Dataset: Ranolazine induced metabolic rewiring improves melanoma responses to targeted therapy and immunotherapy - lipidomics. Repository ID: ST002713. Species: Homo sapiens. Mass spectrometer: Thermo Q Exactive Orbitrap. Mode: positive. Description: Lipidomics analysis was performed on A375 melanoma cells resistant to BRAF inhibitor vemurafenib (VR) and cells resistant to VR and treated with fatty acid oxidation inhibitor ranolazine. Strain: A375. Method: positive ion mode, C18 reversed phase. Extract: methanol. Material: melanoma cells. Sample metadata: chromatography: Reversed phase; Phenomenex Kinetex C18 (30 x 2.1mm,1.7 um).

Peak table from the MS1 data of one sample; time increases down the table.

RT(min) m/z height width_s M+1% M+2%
0.22 166.086 3.6e5 11 - -
0.22 349.183 3.6e5 8 - -
0.24 220.910 1.0e7 6 - -
0.24 222.907 6.9e6 6 - -
0.24 442.874 4.2e6 7 - -
0.24 444.871 3.8e6 7 - -
0.24 302.829 3.8e6 7 - -
0.24 420.827 3.4e6 5 - -
0.24 418.830 2.6e6 5 - -
0.24 304.826 2.5e6 8 - -
0.24 302.913 2.4e6 7 - -
0.24 502.830 2.1e6 6 - -
0.24 176.066 2.0e6 7 - -
0.24 500.833 2.0e6 6 - -
0.24 478.786 1.9e6 5 - -
0.24 360.871 1.8e6 6 - -
0.24 362.868 1.8e6 6 - -
0.24 584.834 1.8e6 6 - -
0.24 422.824 1.7e6 5 - -
0.24 162.951 1.5e6 8 - -
0.24 560.789 1.5e6 5 - -
0.24 304.910 1.4e6 7 - -
0.24 582.836 1.4e6 6 - -
0.24 236.883 1.3e6 8 - -
0.24 446.868 1.3e6 7 - -
0.24 642.792 1.3e6 5 - -
0.24 504.827 1.1e6 5 - -
0.24 476.789 1.1e6 5 - -
0.24 238.881 1.1e6 7 - -
0.24 360.788 1.1e6 7 - -
0.24 558.792 1.0e6 5 - -
0.24 224.904 1.0e6 5 - -
0.24 618.747 9.6e5 5 - -
0.24 562.786 9.1e5 5 - -
0.24 586.831 8.8e5 5 - -
0.24 724.795 8.3e5 5 - -
0.24 135.003 8.1e5 7 - -
0.24 640.795 7.2e5 5 - -
0.24 164.029 7.2e5 7 - -
0.24 238.862 7.0e5 10 - -
0.24 436.801 6.8e5 5 - -
0.24 274.964 5.7e5 6 - -
0.24 364.865 5.2e5 6 - -
0.24 480.765 5.1e5 5 - -
0.24 420.743 5.0e5 6 - -
0.24 434.804 4.8e5 6 - -
0.24 422.806 4.4e5 7 - -
0.24 500.749 4.2e5 6 - -
0.24 478.768 4.2e5 5 - -
0.24 298.818 4.1e5 10 - -
0.24 378.842 3.6e5 5 - -
0.24 230.938 3.4e5 7 - -
0.24 376.846 3.4e5 5 - -
0.24 364.782 3.3e5 8 - -
0.24 516.807 3.2e5 7 - -
0.26 244.954 4.2e7 7 5 32
0.26 280.092 1.3e7 5 - -
0.26 466.919 6.8e6 6 8 64
0.26 244.871 5.4e6 10 - -
0.26 384.916 4.4e6 7 - -
0.26 326.957 3.0e6 7 - -
0.26 386.913 2.9e6 7 - -
0.26 524.878 2.6e6 7 - -
0.26 293.100 2.6e6 6 - -
0.26 526.875 2.4e6 7 - -
0.26 246.868 1.9e6 8 - -
0.26 606.880 1.8e6 7 - -
0.26 608.878 1.8e6 6 - -
0.26 340.072 1.7e6 6 - -
0.26 299.009 1.6e6 6 - -
0.26 690.881 1.5e6 6 - -
0.26 688.883 1.4e6 6 - -
0.26 210.050 1.3e6 7 - -
0.26 666.836 1.3e6 5 - -
0.26 772.884 9.6e5 5 - -
0.26 298.025 9.6e5 5 - -
0.26 362.785 9.6e5 7 - -
0.26 664.839 9.6e5 6 - -
0.26 748.839 9.5e5 5 - -
0.26 770.886 9.5e5 5 - -
0.26 285.996 9.0e5 10 - -
0.26 746.842 7.3e5 5 - -
0.26 528.872 7.2e5 6 - -
0.26 460.845 7.1e5 7 - -
0.26 458.849 7.0e5 6 - -
0.26 444.854 6.7e5 7 - -
0.26 606.797 6.3e5 5 - -
0.26 176.041 6.2e5 5 - -
0.26 470.913 6.2e5 6 - -
0.26 524.794 6.1e5 5 - -
0.26 584.750 6.0e5 7 - -
0.26 526.791 6.0e5 6 - -
0.26 420.809 5.9e5 6 - -
0.26 542.849 5.7e5 5 - -
0.26 610.876 5.4e5 5 - -
0.26 442.791 5.4e5 6 - -
0.26 444.788 5.4e5 7 - -
0.26 402.887 5.4e5 6 - -
0.26 668.833 5.4e5 6 - -
0.26 624.852 5.4e5 5 - -
0.26 502.747 5.3e5 6 - -
0.26 750.837 5.3e5 5 - -
0.26 162.050 5.0e5 7 - -
0.26 518.804 4.6e5 5 - -
0.26 318.803 4.5e5 7 - -
0.26 600.807 4.4e5 6 - -
0.26 388.910 4.4e5 7 - -
0.26 502.812 4.3e5 6 - -
0.26 582.753 4.2e5 6 - -
0.26 504.809 4.1e5 7 - -
0.26 912.844 4.1e5 6 - -
0.26 134.019 3.9e5 8 - -
0.26 666.754 3.3e5 6 - -
0.26 320.800 3.3e5 10 - -
0.28 268.998 1.2e8 7 7 1
0.28 433.005 3.6e7 6 12 3
0.28 515.008 2.6e7 6 13 4
0.28 597.011 1.2e7 6 15 5
0.28 408.960 1.2e7 7 9 30
0.28 490.963 1.2e7 6 10 31
0.28 572.966 7.0e6 5 12 33
0.28 679.014 6.3e6 6 18 -
0.28 260.928 6.1e6 7 4 40
0.28 448.979 4.7e6 6 11 -
0.28 548.922 4.4e6 6 11 61
0.28 654.969 4.1e6 5 15 29
0.28 326.874 3.8e6 7 - -
0.28 630.925 3.3e6 6 - -
0.28 530.982 3.3e6 6 15 -
0.28 761.017 3.1e6 6 22 -
0.28 736.972 2.7e6 5 22 32
0.28 712.928 2.1e6 6 - -
0.28 424.934 2.0e6 6 - -
0.28 506.937 1.8e6 5 - -
0.28 632.923 1.7e6 6 - -
0.28 843.020 1.7e6 4 - -
0.28 408.876 1.6e6 6 - -
0.28 612.984 1.5e6 5 - -
0.28 818.975 1.5e6 5 - -
0.28 310.040 1.4e6 8 - -
0.28 482.893 1.3e6 6 - -
0.28 328.870 1.2e6 7 - -
0.28 714.925 1.2e6 5 - -
0.28 588.940 1.1e6 5 - -
0.28 794.930 1.1e6 5 - -
0.28 654.886 1.1e6 5 - -
0.28 572.883 1.1e6 6 - -
0.28 384.832 1.1e6 7 - -
0.28 564.896 1.0e6 5 - -
0.28 796.928 9.8e5 5 - -
0.28 468.898 9.5e5 6 - -
0.28 548.839 9.3e5 5 - -
0.28 328.954 8.8e5 8 - -
0.28 466.836 8.7e5 7 - -
0.28 484.890 8.5e5 6 - -
0.28 900.978 8.3e5 4 - -
0.28 400.890 7.6e5 6 - -
0.28 646.898 7.6e5 5 - -
0.28 410.873 7.4e5 5 - -
0.28 426.931 7.3e5 6 - -
0.28 630.841 6.9e5 5 - -
0.28 508.934 6.9e5 5 - -
0.28 386.829 6.8e5 7 - -
0.28 925.022 6.8e5 4 - -
0.28 608.794 6.6e5 5 - -
0.28 694.987 6.4e5 5 - -
0.28 500.991 6.3e5 10 - -
0.28 304.892 6.2e5 7 - -
0.28 550.900 6.0e5 6 - -
0.28 728.901 6.0e5 6 - -
0.28 736.889 6.0e5 4 - -
0.28 632.839 5.7e5 6 - -
0.28 296.009 5.7e5 7 - -
0.28 468.833 5.7e5 8 - -
0.28 342.931 5.6e5 6 - -
0.28 550.836 5.6e5 5 - -
0.28 876.933 5.5e5 5 - -
0.28 760.934 5.3e5 5 - -
0.28 688.800 5.2e5 5 - -
0.28 712.844 5.1e5 5 - -
0.28 526.856 5.1e5 8 - -
0.28 276.902 5.1e5 6 - -
0.28 204.923 4.7e5 10 - -
0.28 574.880 4.4e5 7 - -
0.28 552.916 4.0e5 5 - -
0.28 818.893 3.8e5 5 - -
0.28 1007.026 3.8e5 5 - -
0.28 690.799 3.4e5 5 - -
0.28 450.002 3.4e5 6 - -
0.28 318.887 3.4e5 6 - -
0.28 225.034 3.4e5 8 - -
0.28 366.826 3.3e5 10 - -
0.30 186.995 4.1e7 7 4 1
0.30 351.001 1.5e7 6 9 2
0.30 284.972 1.2e7 7 7 7
0.30 350.918 4.2e6 7 - -
0.30 202.969 3.4e6 7 - -
0.30 366.976 2.6e6 7 - -
0.30 246.933 2.3e6 10 - -
0.30 292.959 1.5e6 6 - -
